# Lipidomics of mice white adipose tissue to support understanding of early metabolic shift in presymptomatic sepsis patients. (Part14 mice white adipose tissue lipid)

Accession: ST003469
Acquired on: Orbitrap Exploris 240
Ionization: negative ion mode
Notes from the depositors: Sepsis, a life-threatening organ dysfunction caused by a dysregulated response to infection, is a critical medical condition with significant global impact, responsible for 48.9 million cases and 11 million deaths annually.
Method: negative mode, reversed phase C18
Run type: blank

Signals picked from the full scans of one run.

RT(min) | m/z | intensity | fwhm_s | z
9.90 | 696.794 | 2.8e4 | 10 | -
9.90 | 354.913 | 2.7e4 | 54 | -
9.90 | 458.130 | 2.5e4 | 7 | -
9.91 | 680.758 | 3.1e4 | 3 | -
9.91 | 223.848 | 2.3e4 | 18 | -
9.92 | 230.766 | 4.4e4 | 32 | -
9.92 | 305.900 | 2.6e4 | 17 | -
9.94 | 650.796 | 3.0e4 | 8 | -
9.94 | 238.858 | 2.8e4 | 35 | -
9.94 | 241.883 | 2.6e4 | 38 | -
9.94 | 299.919 | 2.6e4 | 4 | -
9.94 | 500.141 | 2.5e4 | 12 | -
9.94 | 429.877 | 2.4e4 | 5 | -
9.95 | 712.838 | 2.3e4 | 10 | -
9.96 | 343.910 | 4.9e4 | 21 | -
9.96 | 361.889 | 4.8e4 | 5 | -
9.96 | 416.846 | 2.7e4 | 4 | -
9.96 | 248.849 | 2.3e4 | 34 | -
9.96 | 308.935 | 2.2e4 | 9 | -
9.97 | 564.829 | 2.9e4 | 33 | -
9.97 | 504.804 | 2.7e4 | 8 | -
9.97 | 320.875 | 2.6e4 | 53 | -
9.97 | 644.789 | 2.5e4 | 3 | -
9.97 | 419.075 | 2.3e4 | 9 | -
9.98 | 295.044 | 3.6e4 | 88 | -
9.98 | 367.907 | 3.0e4 | 7 | -
9.98 | 621.788 | 2.8e4 | 12 | -
9.98 | 206.966 | 2.8e4 | 15 | -
9.99 | 291.200 | 2.9e4 | 87 | -
9.99 | 323.884 | 2.8e4 | 21 | -
9.99 | 257.955 | 2.3e4 | 5 | -
10.01 | 622.857 | 3.3e4 | 47 | -
10.01 | 272.959 | 2.7e4 | 72 | -
10.02 | 576.803 | 3.0e4 | 15 | -
10.02 | 585.821 | 2.3e4 | 5 | -
10.04 | 203.060 | 3.1e4 | 22 | -
10.06 | 774.809 | 2.7e4 | 14 | -
10.07 | 361.889 | 2.5e4 | 15 | -
10.07 | 331.979 | 2.5e4 | 39 | -
10.08 | 280.825 | 2.3e4 | 5 | -
